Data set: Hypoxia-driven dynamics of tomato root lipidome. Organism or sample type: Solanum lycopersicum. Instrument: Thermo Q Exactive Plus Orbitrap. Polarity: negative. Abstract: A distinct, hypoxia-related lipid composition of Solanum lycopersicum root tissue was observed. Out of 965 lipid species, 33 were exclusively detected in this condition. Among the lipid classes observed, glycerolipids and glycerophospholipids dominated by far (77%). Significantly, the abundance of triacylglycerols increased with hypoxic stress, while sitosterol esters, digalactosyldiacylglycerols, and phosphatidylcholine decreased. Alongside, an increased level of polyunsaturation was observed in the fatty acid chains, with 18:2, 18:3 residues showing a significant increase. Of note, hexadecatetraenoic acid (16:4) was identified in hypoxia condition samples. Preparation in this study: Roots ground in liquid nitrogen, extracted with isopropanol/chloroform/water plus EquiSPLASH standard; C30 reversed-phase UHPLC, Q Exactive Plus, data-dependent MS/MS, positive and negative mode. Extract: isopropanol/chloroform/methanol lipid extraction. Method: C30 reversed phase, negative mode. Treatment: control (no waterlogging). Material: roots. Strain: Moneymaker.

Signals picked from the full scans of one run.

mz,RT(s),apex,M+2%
301.071,59,3.6e5,-
147.065,59,3.5e5,-
358.841,59,3.0e5,-
112.981,59,3.0e5,-
189.076,59,2.9e5,-
249.061,59,2.8e5,-
407.156,59,2.8e5,-
215.092,59,2.7e5,-
202.903,59,2.5e5,-
306.879,59,2.4e5,-
231.087,59,2.4e5,-
218.030,59,2.3e5,-
276.847,59,2.2e5,-
300.871,59,2.2e5,-
154.013,59,2.1e5,-
232.082,59,2.1e5,-
318.062,59,1.9e5,-
188.924,59,1.9e5,-
229.108,59,1.8e5,-
161.081,59,1.6e5,-
235.061,59,1.6e5,-
237.076,59,1.5e5,-
208.007,59,1.5e5,-
253.108,59,1.5e5,-
166.951,59,1.4e5,-
193.050,59,1.4e5,-
197.045,59,1.4e5,-
241.108,59,1.4e5,-
366.020,59,1.3e5,-
431.228,59,1.2e5,-
234.930,59,1.1e5,-
143.034,59,1.1e5,-
209.045,59,1.1e5,-
240.888,59,1.1e5,-
147.044,59,1.1e5,-
162.019,59,1.0e5,-
569.245,59,9.5e4,-
271.118,59,9.0e4,-
281.045,61,4.7e5,-
332.992,61,4.6e5,-
218.905,61,4.4e5,-
241.144,61,4.4e5,-
287.002,61,4.3e5,-
199.097,61,4.2e5,-
227.128,61,4.2e5,-
175.097,61,4.1e5,-
189.112,61,4.1e5,-
314.877,61,4.0e5,-
169.086,61,3.9e5,-
209.081,61,3.9e5,-
269.139,61,3.9e5,-
213.113,61,3.2e5,-
201.076,61,2.9e5,-
243.124,61,2.9e5,-
227.092,61,2.8e5,-
117.054,61,2.8e5,-
521.125,61,2.8e5,-
225.113,61,2.7e5,-
257.103,61,2.5e5,-
168.029,61,2.5e5,-
393.050,61,2.5e5,-
341.197,61,2.4e5,-
479.213,61,2.4e5,-
179.034,61,2.3e5,-
239.092,61,2.3e5,-
177.055,61,2.3e5,-
519.108,61,2.2e5,-
117.018,61,2.2e5,-
323.186,61,2.1e5,-
257.139,61,2.1e5,-
157.086,61,2.1e5,-
261.914,61,2.1e5,-
297.171,61,2.0e5,-
203.092,61,2.0e5,-
197.081,61,2.0e5,-
287.150,61,2.0e5,-
238.072,61,2.0e5,-
311.187,61,1.9e5,-
307.155,61,1.9e5,-
207.066,61,1.9e5,-
245.139,61,1.8e5,-
313.166,61,1.8e5,-
163.039,61,1.8e5,-
181.086,61,1.8e5,-
195.066,61,1.8e5,-
285.134,61,1.7e5,-
417.062,61,1.7e5,-
135.044,61,1.7e5,-
204.066,61,1.7e5,-
301.129,61,1.7e5,-
231.123,61,1.6e5,-
283.155,61,1.6e5,-
112.979,61,1.5e5,-
165.055,61,1.5e5,-
173.000,61,1.5e5,-
271.155,61,1.5e5,-
497.224,61,1.4e5,-
103.039,61,1.4e5,-
165.018,61,1.4e5,-
327.181,61,1.3e5,-
